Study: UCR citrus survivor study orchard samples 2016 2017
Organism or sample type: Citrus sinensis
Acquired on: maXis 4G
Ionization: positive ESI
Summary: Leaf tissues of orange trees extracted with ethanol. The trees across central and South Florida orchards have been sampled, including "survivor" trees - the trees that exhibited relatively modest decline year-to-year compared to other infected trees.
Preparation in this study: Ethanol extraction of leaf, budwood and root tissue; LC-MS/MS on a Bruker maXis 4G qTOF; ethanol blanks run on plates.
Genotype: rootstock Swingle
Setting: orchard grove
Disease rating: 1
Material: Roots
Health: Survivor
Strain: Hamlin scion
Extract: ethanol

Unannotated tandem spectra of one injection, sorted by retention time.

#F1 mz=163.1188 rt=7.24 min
strong (>30%): 163.119
medium (5-30%): 134.096 141.089 148.075 149.103 149.120
weak (<5%): 84.960 106.067 113.057 117.058 119.056 121.089 125.908 126.060 135.097 135.114 149.073 150.109

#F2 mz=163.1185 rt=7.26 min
strong (>30%): 163.118
medium (5-30%): 121.087 141.087 148.076 149.103 149.120
weak (<5%): 91.875 92.051 106.066 119.058 120.045 127.072 130.077 134.096 135.087 149.079 150.122 161.034

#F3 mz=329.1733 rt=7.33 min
strong (>30%): 329.173
medium (5-30%): 203.185 211.078 219.033 224.166 260.105 270.083 285.115 327.074 327.163
weak (<5%): 121.028 149.060 213.044 261.184 271.066 285.285 289.837 311.217

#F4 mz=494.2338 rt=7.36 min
strong (>30%): 213.057 476.219 494.233
medium (5-30%): 183.107 208.114 209.120 214.055 224.078 224.146 246.126 261.154 266.157 354.111 421.163 422.175 423.175 436.190 460.193

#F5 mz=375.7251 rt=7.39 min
strong (>30%): 195.057 314.185 323.192 323.690 332.193
medium (5-30%): 131.004 147.118 159.034 159.119 177.047 189.165 219.056 237.080 263.148 272.158 281.162 285.163 314.687

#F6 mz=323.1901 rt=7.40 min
strong (>30%): 109.100 147.118 186.923 214.030 229.087 246.108 270.078 278.099 279.089 281.081 294.072 295.056 299.098 307.084 307.210 313.136 314.186 321.164

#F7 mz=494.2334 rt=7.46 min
strong (>30%): 196.115 235.133 248.146 250.161 266.153 476.222 492.218 494.235
medium (5-30%): 181.088 213.055 218.097 233.117 238.158 251.165 266.104 268.173 477.216 478.240

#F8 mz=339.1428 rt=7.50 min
strong (>30%): 337.105
medium (5-30%): 95.050 177.044 216.040 218.071 229.083 234.085 248.085 270.137 276.121 287.058 289.073 307.096 308.093 310.071 315.109 327.079 337.195

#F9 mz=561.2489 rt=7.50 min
strong (>30%): 335.128 561.246
medium (5-30%): 203.071 247.099 251.063 259.097 315.159 331.220 336.133 459.171 476.219 479.250 546.243 559.259 559.381
weak (<5%): 165.092 243.174 337.104

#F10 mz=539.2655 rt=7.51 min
strong (>30%): 272.057 313.141 537.339 539.266
medium (5-30%): 143.086 171.081 181.098 237.091 244.064 281.082 299.098 315.155 349.144 360.147 377.136 437.193 507.508 537.279

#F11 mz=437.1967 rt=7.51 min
strong (>30%): 121.029 212.109 437.199
medium (5-30%): 83.051 128.061 161.135 183.087 253.119 276.081 303.055 327.174 335.139 336.876 343.120 377.144 391.195 415.104 419.178

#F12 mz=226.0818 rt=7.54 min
strong (>30%): 171.048 172.055 187.045 201.053 212.082 213.056 214.062 217.004
medium (5-30%): 131.050 141.073 145.104 158.964 159.047 170.074 173.093 175.151 185.062 189.059

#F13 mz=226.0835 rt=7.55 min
strong (>30%): 147.042 159.048 175.041 176.222 176.979 201.057 201.948 205.064 213.057 214.064
medium (5-30%): 111.017 119.972 155.088 162.002 172.035 186.956 201.971 211.081

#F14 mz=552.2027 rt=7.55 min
strong (>30%): 266.157 268.171 324.123 491.317 552.196
medium (5-30%): 181.090 198.131 257.078 258.076 267.155 269.174 270.083 313.149 492.314 496.137 532.234 549.237 549.315

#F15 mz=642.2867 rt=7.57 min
strong (>30%): 642.287
medium (5-30%): 338.103 528.224 530.242 542.240 639.256
weak (<5%): 313.144 319.059 337.105 382.097 465.201 467.281 529.231 543.239 556.245 598.031 623.273 639.218

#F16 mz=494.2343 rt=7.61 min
strong (>30%): 476.224 494.235
medium (5-30%): 182.098 187.038 196.111 224.146 235.137 250.157 266.152 380.126 394.142 405.133 406.142 412.156 420.157 421.165 477.234 478.234

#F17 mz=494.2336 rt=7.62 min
strong (>30%): 476.222 494.234
medium (5-30%): 196.110 224.144 234.130 250.163 266.156 354.112 370.144 392.129 394.146 406.147 408.154 412.132 420.161 421.167 477.226 478.240

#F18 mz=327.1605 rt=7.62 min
strong (>30%): 327.163
medium (5-30%): 95.056 155.088 189.056 200.062 203.031 213.983 217.053 227.076 239.071 241.049 241.086 271.104 273.115 285.116 297.115 322.093 325.126

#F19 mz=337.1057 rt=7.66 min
strong (>30%): 337.104
medium (5-30%): 167.027 171.118 192.080 218.071 239.060 241.099 245.020 247.133 264.065 264.819 273.154 280.148 281.056 310.114 312.898 315.190 315.698

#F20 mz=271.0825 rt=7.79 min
strong (>30%): 271.081
medium (5-30%): 109.104 152.058 168.045 169.089 171.089 182.069 191.071 210.067 210.146 211.072 225.093 247.075 249.053 252.179 262.075
weak (<5%): 167.089 169.046

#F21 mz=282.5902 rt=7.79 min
strong (>30%): 262.078 271.082 280.088
medium (5-30%): 189.058 272.090
weak (<5%): 155.087 159.038 165.071 182.074 185.058 209.065 210.073 252.061 261.924 263.062 263.102 275.024 281.089

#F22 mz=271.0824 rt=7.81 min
strong (>30%): 271.084
medium (5-30%): 177.049 227.046 253.173 262.080
weak (<5%): 168.048 182.080 193.062 215.145 223.089 231.103 234.105 236.956 243.110 248.020 253.207 258.077 264.141

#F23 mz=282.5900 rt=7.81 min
strong (>30%): 271.085 280.087
medium (5-30%): 178.034 189.055 210.074 262.075 264.100 270.998 272.086
weak (<5%): 168.068 186.055 199.038 211.069 251.024 252.058 263.038 265.066 267.050

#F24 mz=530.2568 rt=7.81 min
strong (>30%): 189.056 485.197 486.199
medium (5-30%): 131.051 190.060 203.072 217.088 229.086 255.103 283.133 284.140 295.134 377.103 528.164 530.256
weak (<5%): 245.089 309.147 419.133

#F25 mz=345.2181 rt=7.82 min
strong (>30%): 233.088 345.220
medium (5-30%): 120.966 123.041 210.108 217.078 234.097 237.052 245.085 251.103 259.084 266.034 286.115 291.902 315.150 315.188 317.178 343.229

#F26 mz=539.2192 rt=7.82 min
strong (>30%): 244.063 272.057 539.218
medium (5-30%): 234.129 250.158 273.062 274.073 521.209 522.214
weak (<5%): 201.042 245.065 249.155 251.165 275.073 294.114 481.173 482.167 507.493

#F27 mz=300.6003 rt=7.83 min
strong (>30%): 271.085 280.090 289.093
medium (5-30%): 158.037 168.048 171.085 186.056 189.060 201.053 210.067 243.105 262.079 270.060 271.724 279.162 287.084 288.071 290.077

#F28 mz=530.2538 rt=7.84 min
strong (>30%): 189.057 203.072 286.074 287.077 485.199 528.166
medium (5-30%): 131.048 185.121 190.058 206.987 212.107 216.079 244.056 255.102 258.076 284.134 288.084 486.195

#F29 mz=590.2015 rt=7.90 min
strong (>30%): 310.111 338.103 590.205
medium (5-30%): 257.075 298.084 311.115 331.896 339.105 340.113 530.185 576.156
weak (<5%): 203.071 214.068 241.168 267.049 267.102 273.061 295.082

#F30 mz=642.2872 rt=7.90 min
strong (>30%): 642.285
medium (5-30%): 324.126 343.226 528.223 529.221 542.241 639.268
weak (<5%): 229.087 266.157 310.105 452.205 530.227 541.222 543.234 549.208 568.264 569.247 604.248

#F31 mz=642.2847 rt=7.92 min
strong (>30%): 642.287
medium (5-30%): 286.071 319.132 319.226 338.109 345.239 504.219 528.227 529.225 542.230 561.401 600.231 603.244 639.275 640.272
weak (<5%): 243.173 310.107 541.231

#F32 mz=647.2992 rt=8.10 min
strong (>30%): 321.147 349.143
medium (5-30%): 322.152 346.246 350.144
weak (<5%): 243.171 345.241 351.147

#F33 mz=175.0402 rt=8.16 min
strong (>30%): 175.041
medium (5-30%): 147.044 162.044
weak (<5%): 91.053 110.024 119.049 121.032 130.040 134.098 142.986 150.063 151.942 155.087 156.939 156.961 162.065 171.018 171.054

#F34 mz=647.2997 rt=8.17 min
strong (>30%): 321.148 349.142
medium (5-30%): 322.150 345.238 346.240 350.146
weak (<5%): 81.031 244.178 253.084 347.251 351.153

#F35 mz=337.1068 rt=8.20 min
strong (>30%): 308.091 315.087 323.116 324.089 337.104
medium (5-30%): 177.043 195.055 203.181 235.041 267.053 268.067 273.840 291.685 293.076 306.103 315.204 320.128 325.105

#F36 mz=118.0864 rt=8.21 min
strong (>30%): 118.086
medium (5-30%): 92.051

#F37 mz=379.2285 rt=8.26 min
strong (>30%): 121.029 311.166
medium (5-30%): 122.035 134.061 195.122 218.122 312.166
weak (<5%): 77.026 83.020 210.927 219.120 280.079 283.020 293.120 295.202 296.120 304.151 327.939

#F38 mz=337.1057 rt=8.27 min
strong (>30%): 337.103
medium (5-30%): 95.086 121.063 164.024 164.061 182.096 203.185 228.115 277.078 296.097 296.128 302.920 306.074 307.192 308.098 309.096 316.098 319.083

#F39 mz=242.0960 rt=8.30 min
strong (>30%): 177.048 182.045 191.049 210.073
medium (5-30%): 131.049 139.057 153.044 155.027 175.150 195.053 196.057 198.115 201.068 203.184 218.070 219.079 222.087 242.096

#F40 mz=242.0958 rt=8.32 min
strong (>30%): 182.041 195.055 210.076 219.078
medium (5-30%): 81.069 133.024 177.046 184.090 189.057 191.049 200.057 201.029 201.069 203.063 214.748 218.070 222.076 242.093

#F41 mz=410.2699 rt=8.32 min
strong (>30%): 180.067 410.271
medium (5-30%): 121.030 164.072 181.070 384.656 385.154
weak (<5%): 91.055 248.130 293.081 308.081 327.108 336.118 355.139 364.118 364.142 373.148 375.653

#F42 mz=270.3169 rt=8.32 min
strong (>30%): 270.318
medium (5-30%): 253.095
weak (<5%): 84.954 85.100 152.068 170.967 183.095 185.119 187.981 213.052 225.006 227.087 237.003 241.089 247.091 257.078 258.083 263.922

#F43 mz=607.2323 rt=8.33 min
strong (>30%): 281.082 349.142 365.137 367.147 607.235
medium (5-30%): 147.047 275.097 281.207 282.087 299.090 310.112 324.123 338.108 350.144 366.135 478.251 547.227 604.278

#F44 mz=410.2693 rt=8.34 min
strong (>30%): 180.068 410.270
medium (5-30%): 121.029 164.071
weak (<5%): 86.024 105.068 161.133 181.071 248.129 327.089 336.115 342.214 349.148 364.141 366.138 366.651 376.141 384.659

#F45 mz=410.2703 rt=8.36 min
strong (>30%): 180.068 410.270
medium (5-30%): 121.027 164.072 181.067
weak (<5%): 86.022 121.106 136.079 217.061 248.132 299.161 329.203 348.052 355.141 367.220 373.155 385.110 388.915

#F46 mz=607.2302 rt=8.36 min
strong (>30%): 349.140 365.141 505.161 605.418 607.232
medium (5-30%): 281.081 299.089 338.104 340.114 345.237 346.237 350.145 351.253 366.140 367.153 506.179 547.217 605.273

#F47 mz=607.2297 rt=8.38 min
strong (>30%): 365.136 607.232
medium (5-30%): 196.117 340.125 349.141 366.143 605.424
weak (<5%): 131.047 284.055 286.075 298.183 337.093 338.112 350.150 351.253 497.183 505.165 605.261

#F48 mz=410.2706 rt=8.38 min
strong (>30%): 180.067 311.192 329.200 410.267
medium (5-30%): 164.082 177.044 229.085 300.926 303.104 333.109 361.982 364.879 378.175 387.991 388.028 388.887 396.142 408.210

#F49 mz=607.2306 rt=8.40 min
strong (>30%): 365.137 607.229
medium (5-30%): 213.058 324.126 335.038 338.096 340.120 341.122 346.250 349.148 366.140 505.153 605.433
weak (<5%): 147.104 272.110 284.055 308.129 345.242

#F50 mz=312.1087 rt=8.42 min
strong (>30%): 227.067 257.084 308.100
medium (5-30%): 139.990 167.086 186.062 189.055 243.072 258.078 268.031 280.077 288.041 288.071 299.087 300.078 301.102 310.097 310.194

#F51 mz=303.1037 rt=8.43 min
strong (>30%): 271.085 280.089 289.092
medium (5-30%): 168.049 184.085 197.092 200.082 201.165 211.079 225.091 258.077 263.072 265.066 272.077 281.077 290.087 293.080 298.097

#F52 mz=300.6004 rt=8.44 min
strong (>30%): 280.088 289.095
medium (5-30%): 141.101 175.041 183.088 203.068 227.078 231.102 246.080 248.939 250.071 260.920 265.066 271.082 271.802 276.933 291.759 292.091

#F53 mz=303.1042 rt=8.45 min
strong (>30%): 271.078 280.088 289.092
medium (5-30%): 173.080 183.078 208.043 210.066 227.074 239.042 241.994 259.089 263.842 269.117 278.119 281.083 287.079 290.090 301.108

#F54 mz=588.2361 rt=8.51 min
strong (>30%): 313.144 335.127 588.237
medium (5-30%): 147.119 229.085 257.084 259.101 266.149 276.107 277.109 287.131 385.104 519.162 541.148 547.793 558.462 585.173 585.261

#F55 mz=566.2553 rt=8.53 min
strong (>30%): 254.119
medium (5-30%): 105.032 196.115 253.095 255.122 257.080 271.094 306.853 313.142 322.108 324.123 335.164 390.925 510.148 563.205
weak (<5%): 77.037 300.812 310.106

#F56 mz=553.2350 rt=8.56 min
strong (>30%): 258.079 286.072 535.226 553.236
medium (5-30%): 234.127 250.161 259.081 273.066 287.074 288.087 289.091 310.109 326.174 338.103 536.224 537.233
weak (<5%): 243.055 286.031

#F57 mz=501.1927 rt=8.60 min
strong (>30%): 243.103 259.099 501.191
medium (5-30%): 159.118 173.075 189.055 190.059 191.035 203.034 219.108 229.049 244.108 258.171 260.099 261.111 424.899 473.200 499.378

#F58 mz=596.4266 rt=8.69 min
strong (>30%): 313.144 596.433
medium (5-30%): 130.069 145.100 196.116 245.080 257.085 266.150 365.236 381.285 493.329 494.342 537.394 538.416 550.295 551.293 580.317 594.284

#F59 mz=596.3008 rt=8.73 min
strong (>30%): 181.090 196.114 266.154 284.168 313.145 537.398 596.304
medium (5-30%): 180.082 182.094 197.116 210.131 224.108 238.158 257.081 267.158 314.151 493.329 573.307

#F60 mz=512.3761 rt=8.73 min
strong (>30%): 512.374
medium (5-30%): 120.045 161.134 313.141 435.328 453.336
weak (<5%): 83.048 133.101 145.105 196.124 204.106 209.118 224.109 235.135 281.081 311.199 313.249 445.799
